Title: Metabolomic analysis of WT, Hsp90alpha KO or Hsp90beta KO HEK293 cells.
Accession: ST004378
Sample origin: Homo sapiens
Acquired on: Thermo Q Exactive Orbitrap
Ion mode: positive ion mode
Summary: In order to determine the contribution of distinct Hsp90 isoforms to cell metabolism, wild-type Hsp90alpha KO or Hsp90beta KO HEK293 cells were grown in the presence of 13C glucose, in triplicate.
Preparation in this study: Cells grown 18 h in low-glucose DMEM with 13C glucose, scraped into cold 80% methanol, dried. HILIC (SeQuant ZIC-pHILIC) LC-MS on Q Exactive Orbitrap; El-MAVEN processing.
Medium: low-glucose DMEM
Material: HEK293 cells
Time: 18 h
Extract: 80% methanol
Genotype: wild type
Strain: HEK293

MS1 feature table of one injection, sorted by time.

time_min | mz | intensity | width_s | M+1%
5.93 | 213.004 | 4.6e4 | 14 | -
5.93 | 329.083 | 4.3e4 | 15 | -
5.95 | 184.108 | 4.6e4 | 19 | -
5.97 | 127.123 | 4.3e4 | 18 | -
5.99 | 183.061 | 4.1e4 | 52 | -
5.99 | 102.131 | 3.1e4 | 52 | -
6.01 | 223.107 | 3.5e4 | 17 | -
6.04 | 271.074 | 3.8e4 | 17 | -
6.06 | 262.981 | 1.5e5 | 47 | 11
6.06 | 200.176 | 1.4e5 | 15 | 12
6.06 | 102.124 | 3.8e4 | 76 | -
6.08 | 217.016 | 3.6e4 | 17 | -
6.08 | 241.117 | 3.1e4 | 10 | -
6.08 | 265.955 | 3.0e4 | 27 | -
6.10 | 139.098 | 2.2e5 | 18 | 8
6.10 | 241.060 | 2.1e5 | 16 | -
6.10 | 238.937 | 3.8e4 | 43 | -
6.12 | 200.034 | 3.3e5 | 16 | 8
6.12 | 180.102 | 1.7e5 | 14 | 10
6.12 | 184.057 | 1.4e5 | 18 | 13
6.12 | 203.062 | 1.0e5 | 10 | -
6.12 | 241.010 | 6.4e4 | 16 | -
6.12 | 219.040 | 5.6e4 | 12 | -
6.12 | 260.066 | 4.8e4 | 9 | -
6.12 | 236.022 | 4.4e4 | 10 | -
6.14 | 244.089 | 5.0e4 | 10 | -
6.14 | 244.035 | 4.6e4 | 14 | -
6.14 | 222.016 | 3.1e4 | 18 | -
6.16 | 470.213 | 1.3e5 | 19 | 25
6.16 | 225.083 | 8.9e4 | 18 | -
6.16 | 225.033 | 7.0e4 | 14 | -
6.16 | 144.927 | 4.8e4 | 95 | -
6.19 | 222.005 | 3.3e5 | 59 | -
6.19 | 247.004 | 1.2e5 | 47 | 14
6.19 | 492.195 | 5.4e4 | 25 | -
6.19 | 266.005 | 3.1e4 | 56 | -
6.21 | 104.992 | 1.3e5 | 126 | -
6.23 | 86.024 | 3.3e4 | 33 | -
6.25 | 233.114 | 4.1e4 | 17 | -
6.27 | 228.097 | 1.1e5 | 17 | -
6.27 | 200.128 | 7.2e4 | 38 | -
6.29 | 368.039 | 4.8e4 | 11 | -
6.32 | 144.102 | 3.9e5 | 20 | 8
6.32 | 112.050 | 2.4e5 | 20 | -
6.32 | 292.053 | 5.1e4 | 11 | -
6.32 | 250.043 | 4.5e4 | 13 | -
6.32 | 352.061 | 4.2e4 | 6 | -
6.34 | 250.079 | 1.2e5 | 13 | -
6.34 | 286.036 | 1.0e5 | 21 | -
6.34 | 208.001 | 1.0e5 | 14 | -
6.34 | 327.062 | 8.9e4 | 21 | -
6.34 | 270.058 | 4.3e4 | 11 | -
6.34 | 255.096 | 3.8e4 | 12 | -
6.36 | 149.060 | 2.0e5 | 5 | -
6.36 | 189.123 | 1.5e5 | 20 | -
6.36 | 238.012 | 1.1e5 | 14 | -
6.36 | 292.109 | 7.5e4 | 11 | -
6.36 | 330.037 | 6.2e4 | 11 | -
6.36 | 473.096 | 3.1e4 | 14 | -
6.36 | 389.045 | 2.9e4 | 10 | -
6.38 | 274.139 | 3.5e4 | 13 | -
6.38 | 282.142 | 3.4e4 | 10 | -
6.38 | 425.072 | 3.1e4 | 13 | -
6.38 | 165.066 | 3.0e4 | 19 | -
6.40 | 241.022 | 2.0e5 | 15 | -
6.40 | 311.085 | 6.6e4 | 19 | -
6.40 | 397.073 | 5.7e4 | 10 | -
6.40 | 260.160 | 5.4e4 | 12 | -
6.40 | 422.065 | 4.6e4 | 10 | -
6.40 | 367.063 | 4.3e4 | 10 | -
6.40 | 152.047 | 3.8e4 | 9 | -
6.40 | 476.071 | 3.1e4 | 26 | -
6.40 | 207.088 | 2.9e4 | 14 | -
6.42 | 289.103 | 1.7e5 | 17 | 22
6.42 | 150.077 | 1.3e5 | 14 | -
6.42 | 400.084 | 7.7e4 | 11 | -
6.42 | 416.142 | 6.8e4 | 14 | -
6.42 | 77.038 | 6.4e4 | 6 | -
6.42 | 245.059 | 6.2e4 | 20 | -
6.42 | 256.096 | 5.5e4 | 12 | -
6.42 | 428.082 | 5.1e4 | 11 | -
6.42 | 156.113 | 5.1e4 | 52 | -
6.42 | 180.044 | 4.6e4 | 48 | -
6.42 | 155.774 | 4.3e4 | 10 | -
6.42 | 155.081 | 4.1e4 | 64 | -
6.42 | 421.137 | 3.9e4 | 15 | -
6.44 | 131.049 | 3.8e5 | 7 | -
6.44 | 518.213 | 3.0e5 | 13 | 49
6.44 | 175.119 | 1.9e5 | 30 | -
6.44 | 353.146 | 1.5e5 | 11 | 18
6.44 | 286.086 | 1.4e5 | 18 | -
6.44 | 305.080 | 1.2e5 | 18 | -
6.44 | 166.072 | 1.1e5 | 9 | -
6.44 | 432.120 | 1.0e5 | 16 | -
6.44 | 243.170 | 7.7e4 | 15 | -
6.44 | 429.133 | 7.4e4 | 13 | -
6.44 | 248.076 | 4.5e4 | 16 | -
6.44 | 104.061 | 4.3e4 | 10 | -
6.44 | 373.208 | 4.0e4 | 10 | -
6.44 | 172.116 | 3.9e4 | 22 | -
6.44 | 268.126 | 3.3e4 | 15 | -
6.44 | 79.054 | 3.2e4 | 7 | -
6.44 | 269.074 | 3.1e4 | 7 | -
6.46 | 410.138 | 3.8e5 | 15 | 24
6.46 | 188.068 | 3.4e5 | 12 | -
6.46 | 397.110 | 3.1e5 | 18 | 18
6.46 | 556.172 | 2.3e5 | 15 | 27
6.46 | 540.195 | 1.5e5 | 15 | 48
6.46 | 103.054 | 1.3e5 | 9 | -
6.46 | 295.027 | 1.1e5 | 24 | -
6.46 | 251.076 | 1.1e5 | 18 | -
6.46 | 394.161 | 9.8e4 | 12 | 31
6.46 | 413.155 | 8.4e4 | 13 | -
6.46 | 579.157 | 7.7e4 | 13 | -
6.46 | 584.171 | 6.8e4 | 15 | -
6.46 | 91.054 | 6.3e4 | 12 | -
6.46 | 131.081 | 6.2e4 | 48 | -
6.46 | 148.075 | 5.7e4 | 11 | -
6.46 | 482.088 | 5.5e4 | 17 | -
6.46 | 683.291 | 4.4e4 | 9 | -
6.46 | 699.268 | 4.3e4 | 9 | -
6.46 | 136.021 | 4.2e4 | 26 | -
6.46 | 323.053 | 4.1e4 | 13 | -
6.46 | 749.237 | 3.9e4 | 9 | -
6.46 | 164.120 | 3.6e4 | 9 | -
6.46 | 192.069 | 3.3e4 | 11 | -
6.46 | 165.078 | 2.9e4 | 12 | -
6.48 | 149.060 | 3.8e5 | 13 | 11
6.48 | 167.083 | 3.7e5 | 15 | 6
6.48 | 144.081 | 2.6e5 | 12 | 14
6.48 | 118.065 | 1.9e5 | 15 | -
6.48 | 152.070 | 8.9e4 | 27 | -
6.48 | 250.050 | 8.6e4 | 15 | -
6.48 | 331.164 | 8.4e4 | 10 | -
6.48 | 562.175 | 7.1e4 | 15 | -
6.48 | 204.042 | 6.1e4 | 11 | -
6.48 | 261.121 | 4.9e4 | 15 | -
6.48 | 155.777 | 4.6e4 | 7 | -
6.48 | 191.127 | 4.0e4 | 53 | -
6.48 | 727.254 | 3.8e4 | 5 | -
6.48 | 124.024 | 3.8e4 | 48 | -
6.48 | 150.091 | 3.4e4 | 24 | -
6.48 | 765.214 | 3.2e4 | 13 | -
6.48 | 142.097 | 3.2e4 | 28 | -
6.48 | 138.086 | 3.0e4 | 46 | -
6.50 | 391.093 | 3.4e5 | 18 | 25
6.50 | 264.054 | 2.5e5 | 20 | 13
6.50 | 215.139 | 1.0e5 | 46 | -
6.50 | 76.076 | 7.4e4 | 11 | -
6.50 | 107.049 | 7.1e4 | 12 | -
6.50 | 458.210 | 5.9e4 | 12 | -
6.50 | 226.024 | 5.6e4 | 19 | -
6.50 | 172.097 | 5.3e4 | 57 | -
6.50 | 172.075 | 4.1e4 | 11 | -
6.50 | 161.092 | 3.2e4 | 16 | -
6.52 | 578.154 | 1.7e5 | 16 | -
6.52 | 166.100 | 7.6e4 | 13 | -
6.52 | 77.038 | 6.4e4 | 9 | -
6.52 | 158.096 | 6.0e4 | 52 | -
6.52 | 166.029 | 5.5e4 | 15 | -
6.52 | 132.052 | 4.2e4 | 10 | -
6.52 | 455.069 | 3.9e4 | 10 | -
6.52 | 285.051 | 3.7e4 | 19 | -
6.54 | 237.087 | 1.0e5 | 15 | -
6.54 | 225.084 | 9.9e4 | 12 | -
6.54 | 118.123 | 8.8e4 | 33 | -
6.54 | 85.028 | 8.1e4 | 6 | -
6.54 | 164.071 | 7.2e4 | 13 | -
6.54 | 169.097 | 5.9e4 | 26 | -
6.54 | 268.008 | 5.2e4 | 22 | -
6.54 | 137.770 | 4.9e4 | 6 | -
6.54 | 120.085 | 4.3e4 | 13 | -
6.54 | 245.149 | 3.9e4 | 20 | -
6.54 | 246.144 | 3.3e4 | 15 | -
6.56 | 148.097 | 2.9e5 | 15 | -
6.56 | 203.103 | 9.6e4 | 11 | -
6.56 | 194.084 | 8.0e4 | 18 | -
6.56 | 515.218 | 5.3e4 | 15 | -
6.56 | 140.082 | 4.3e4 | 47 | -
6.58 | 484.228 | 1.5e5 | 11 | 35
6.58 | 259.103 | 1.3e5 | 13 | -
6.58 | 158.608 | 5.0e4 | 5 | -
6.58 | 272.462 | 4.4e4 | 5 | -
6.58 | 178.053 | 3.4e4 | 11 | -
6.58 | 234.098 | 3.3e4 | 4 | -
6.58 | 149.023 | 3.0e4 | 33 | -
6.60 | 281.085 | 1.5e5 | 12 | -
6.60 | 522.188 | 7.4e4 | 11 | -
6.60 | 260.114 | 6.6e4 | 21 | -
6.60 | 111.725 | 5.3e4 | 7 | -
6.60 | 148.042 | 5.1e4 | 10 | -
6.60 | 528.192 | 4.1e4 | 4 | -
6.60 | 216.098 | 4.0e4 | 12 | -
6.60 | 663.131 | 3.8e4 | 18 | -
6.62 | 500.206 | 1.8e5 | 11 | 39
6.62 | 436.228 | 8.9e4 | 16 | -
6.62 | 544.170 | 8.3e4 | 11 | -
6.62 | 379.171 | 6.7e4 | 13 | -
6.62 | 151.086 | 4.3e4 | 10 | -
6.62 | 166.055 | 3.9e4 | 15 | -
6.64 | 204.106 | 1.5e5 | 6 | -
6.64 | 360.176 | 6.7e4 | 10 | -
6.64 | 506.211 | 6.5e4 | 14 | -
6.64 | 137.071 | 6.4e4 | 87 | -
6.64 | 80.948 | 5.3e4 | 13 | -
6.66 | 85.028 | 2.3e5 | 14 | -
6.66 | 204.136 | 2.1e5 | 19 | -
6.66 | 135.109 | 6.1e4 | 12 | -
6.66 | 77.539 | 4.7e4 | 5 | -
6.68 | 376.154 | 3.0e5 | 17 | -
6.68 | 466.222 | 2.6e5 | 13 | 28
6.68 | 166.097 | 1.8e5 | 13 | -
6.68 | 228.111 | 1.3e5 | 16 | -
6.68 | 398.136 | 1.1e5 | 13 | -
6.68 | 207.126 | 6.8e4 | 7 | -
6.68 | 289.069 | 6.3e4 | 16 | -
6.68 | 261.043 | 6.1e4 | 6 | -
6.68 | 80.263 | 5.5e4 | 8 | -
6.68 | 167.031 | 4.6e4 | 11 | -
6.70 | 205.120 | 2.6e5 | 12 | -
6.70 | 432.238 | 2.4e5 | 12 | 26
6.70 | 450.244 | 2.3e5 | 16 | 37
6.70 | 357.109 | 1.7e5 | 16 | 12
6.70 | 326.192 | 1.5e5 | 12 | -
6.70 | 92.424 | 1.1e5 | 14 | -
6.70 | 227.108 | 8.3e4 | 16 | -
6.70 | 112.050 | 7.9e4 | 6 | -
6.70 | 145.049 | 7.8e4 | 17 | -
6.70 | 160.097 | 7.6e4 | 22 | -
6.70 | 494.208 | 5.4e4 | 13 | -
6.70 | 212.089 | 3.2e4 | 13 | -
6.70 | 329.181 | 3.2e4 | 19 | -
6.70 | 131.895 | 3.2e4 | 11 | -
6.70 | 296.053 | 2.9e4 | 10 | -
6.72 | 407.238 | 2.5e5 | 10 | 28
6.72 | 364.151 | 2.4e5 | 13 | -
6.72 | 863.841 | 1.2e5 | 8 | -
6.72 | 363.126 | 1.0e5 | 16 | -
6.72 | 409.245 | 1.0e5 | 10 | -
6.72 | 395.148 | 8.9e4 | 14 | -
6.72 | 215.956 | 7.5e4 | 5 | -
6.72 | 337.439 | 5.1e4 | 6 | -
6.74 | 416.260 | 3.3e5 | 12 | 26
6.74 | 132.110 | 2.9e5 | 18 | -
6.74 | 335.127 | 2.4e5 | 17 | 12
6.74 | 345.186 | 2.0e5 | 16 | 14
6.74 | 438.242 | 1.2e5 | 11 | -
6.74 | 293.128 | 1.2e5 | 17 | -
6.74 | 488.203 | 8.3e4 | 12 | -
6.74 | 337.429 | 7.9e4 | 8 | -
6.74 | 510.185 | 6.9e4 | 14 | -
6.74 | 96.064 | 5.8e4 | 5 | -
6.74 | 181.024 | 3.1e4 | 10 | -
6.74 | 442.087 | 2.9e4 | 6 | -
6.76 | 321.201 | 2.5e5 | 14 | 23
6.76 | 132.092 | 2.0e5 | 8 | -
6.76 | 361.164 | 1.9e5 | 14 | -
6.76 | 132.084 | 1.2e5 | 11 | -
6.76 | 132.061 | 1.1e5 | 11 | -
6.76 | 132.116 | 1.1e5 | 8 | -
6.76 | 132.091 | 1.1e5 | 14 | -
6.76 | 472.227 | 9.3e4 | 14 | -
6.76 | 175.107 | 8.1e4 | 8 | -
6.76 | 75.031 | 6.3e4 | 6 | -
6.76 | 172.152 | 5.9e4 | 11 | -
6.76 | 231.097 | 5.1e4 | 10 | -
6.78 | 185.058 | 1.3e5 | 14 | -
6.78 | 329.142 | 9.6e4 | 13 | -
6.78 | 132.124 | 8.2e4 | 6 | -
6.78 | 301.143 | 7.5e4 | 13 | -
6.78 | 377.157 | 7.0e4 | 16 | -
6.78 | 217.092 | 6.1e4 | 7 | -
6.78 | 177.069 | 5.4e4 | 11 | -
6.78 | 476.201 | 5.1e4 | 12 | -
6.80 | 182.048 | 1.0e5 | 10 | -
6.80 | 225.029 | 8.6e4 | 23 | -
6.80 | 454.220 | 6.1e4 | 11 | -
6.80 | 207.040 | 5.3e4 | 8 | -
6.80 | 153.066 | 4.6e4 | 14 | -
6.82 | 118.081 | 2.5e5 | 6 | -
6.84 | 134.027 | 1.9e5 | 13 | -
6.84 | 303.191 | 1.1e5 | 10 | -
6.84 | 118.092 | 9.8e4 | 13 | -
6.86 | 119.083 | 1.8e5 | 12 | -
6.86 | 192.102 | 1.2e5 | 18 | -
6.86 | 445.125 | 9.5e4 | 8 | -
6.86 | 192.065 | 6.4e4 | 13 | -
6.86 | 185.092 | 5.3e4 | 10 | -
6.86 | 75.100 | 5.0e4 | 7 | -
6.86 | 451.142 | 4.6e4 | 6 | -
6.86 | 258.064 | 4.0e4 | 17 | -
6.86 | 169.079 | 3.6e4 | 17 | -
6.86 | 164.143 | 3.5e4 | 18 | -
6.86 | 100.039 | 3.4e4 | 19 | -
6.86 | 429.160 | 3.4e4 | 6 | -
6.86 | 234.098 | 3.1e4 | 7 | -
6.86 | 656.035 | 3.0e4 | 7 | -
6.88 | 156.042 | 2.1e5 | 10 | -
6.88 | 423.143 | 1.3e5 | 13 | 28
6.88 | 327.077 | 8.0e4 | 19 | -
6.88 | 236.112 | 6.0e4 | 5 | -
6.88 | 322.040 | 6.0e4 | 20 | -
6.88 | 119.093 | 5.2e4 | 12 | -
6.88 | 354.284 | 3.7e4 | 20 | -
6.88 | 150.055 | 3.6e4 | 11 | -
6.88 | 236.874 | 3.2e4 | 7 | -
6.90 | 359.178 | 1.6e5 | 13 | -
6.90 | 174.112 | 5.3e4 | 12 | -
6.90 | 407.166 | 5.3e4 | 10 | -
6.90 | 191.164 | 4.5e4 | 20 | -
6.90 | 759.221 | 3.8e4 | 11 | -
6.90 | 610.183 | 3.3e4 | 23 | -
6.90 | 131.081 | 3.0e4 | 14 | -
6.92 | 209.092 | 3.4e5 | 18 | 14
6.92 | 221.092 | 7.9e4 | 13 | -
6.92 | 149.023 | 4.0e4 | 19 | -
6.92 | 120.065 | 3.2e4 | 18 | -
6.94 | 505.174 | 2.1e5 | 12 | 22
6.94 | 453.187 | 9.2e4 | 12 | -
6.94 | 82.048 | 9.0e4 | 14 | -
6.94 | 340.067 | 7.1e4 | 10 | -
6.94 | 294.080 | 5.4e4 | 10 | -
6.94 | 228.232 | 4.6e4 | 57 | -
6.94 | 280.055 | 3.7e4 | 6 | -
6.94 | 636.256 | 3.2e4 | 5 | -
6.96 | 499.156 | 3.0e5 | 13 | 17
6.96 | 257.074 | 1.0e5 | 16 | -
6.96 | 283.113 | 6.2e4 | 11 | -
6.96 | 180.044 | 5.6e4 | 8 | -
6.96 | 259.190 | 5.2e4 | 11 | -
6.96 | 734.231 | 4.9e4 | 6 | -
6.96 | 172.096 | 3.7e4 | 14 | -
6.98 | 461.196 | 2.1e5 | 10 | 36
6.98 | 269.088 | 1.9e5 | 17 | -
6.98 | 296.086 | 1.1e5 | 17 | -
6.98 | 158.036 | 7.9e4 | 16 | -
6.98 | 332.096 | 5.9e4 | 13 | -
6.98 | 392.287 | 5.4e4 | 10 | -
6.98 | 396.165 | 5.1e4 | 8 | -
6.98 | 185.165 | 4.3e4 | 24 | -
6.98 | 724.281 | 4.2e4 | 8 | -
6.98 | 475.169 | 4.2e4 | 8 | -
6.98 | 152.056 | 3.9e4 | 12 | -
7.00 | 221.115 | 1.1e5 | 14 | -
7.00 | 740.248 | 9.7e4 | 10 | 23
7.00 | 132.117 | 8.8e4 | 17 | -
7.00 | 188.128 | 7.3e4 | 23 | -
7.00 | 274.104 | 5.6e4 | 10 | -
7.00 | 303.156 | 4.8e4 | 12 | -
7.00 | 155.118 | 4.7e4 | 19 | -
7.00 | 630.239 | 4.6e4 | 10 | -
7.00 | 125.107 | 4.3e4 | 10 | -
7.00 | 172.116 | 4.2e4 | 5 | -
7.00 | 129.066 | 4.0e4 | 6 | -
7.02 | 454.185 | 7.8e4 | 12 | -
7.02 | 646.217 | 6.5e4 | 11 | -
7.02 | 149.071 | 5.8e4 | 74 | -
7.02 | 124.075 | 5.7e4 | 24 | -
7.02 | 195.123 | 5.5e4 | 5 | -
7.02 | 159.157 | 5.2e4 | 68 | -
7.02 | 98.023 | 5.0e4 | 10 | -
7.02 | 123.092 | 4.0e4 | 19 | -
7.04 | 411.141 | 2.8e5 | 19 | 15
7.04 | 351.212 | 1.1e5 | 13 | -
7.04 | 307.043 | 7.7e4 | 18 | -
7.04 | 243.097 | 7.0e4 | 13 | -
7.04 | 256.120 | 5.5e4 | 14 | -
7.04 | 131.895 | 5.4e4 | 18 | -
7.04 | 417.157 | 4.7e4 | 20 | -
7.06 | 252.101 | 8.8e4 | 21 | -
7.06 | 148.769 | 8.0e4 | 11 | -
7.06 | 406.841 | 7.4e4 | 12 | -
7.06 | 87.986 | 7.3e4 | 8 | -
7.06 | 247.166 | 7.3e4 | 8 | -
7.06 | 504.276 | 6.6e4 | 7 | -
7.06 | 92.424 | 3.0e4 | 12 | -
7.08 | 432.237 | 3.2e5 | 12 | 20
7.08 | 361.164 | 2.9e5 | 14 | 9
7.08 | 305.124 | 2.2e5 | 13 | 9
7.08 | 326.192 | 1.6e5 | 14 | 15
7.08 | 395.163 | 1.5e5 | 19 | -
7.08 | 349.059 | 9.2e4 | 10 | -
7.08 | 558.201 | 8.5e4 | 13 | -
7.08 | 146.980 | 7.4e4 | 44 | -
7.08 | 564.217 | 6.4e4 | 11 | -
7.08 | 83.034 | 5.7e4 | 8 | -
7.08 | 389.122 | 5.7e4 | 10 | -
7.08 | 87.093 | 5.3e4 | 8 | -
7.08 | 346.161 | 5.2e4 | 23 | -
7.08 | 548.239 | 4.9e4 | 12 | -
7.08 | 217.092 | 4.7e4 | 6 | -
7.10 | 364.151 | 2.7e5 | 18 | 19
7.10 | 345.186 | 2.2e5 | 14 | 24
7.10 | 713.926 | 1.4e5 | 7 | -
7.10 | 301.143 | 1.2e5 | 10 | -
7.10 | 406.828 | 1.1e5 | 7 | -
7.10 | 230.069 | 7.8e4 | 12 | -
7.10 | 131.110 | 7.8e4 | 7 | -
7.10 | 138.066 | 6.8e4 | 16 | -
7.10 | 174.124 | 5.8e4 | 15 | -
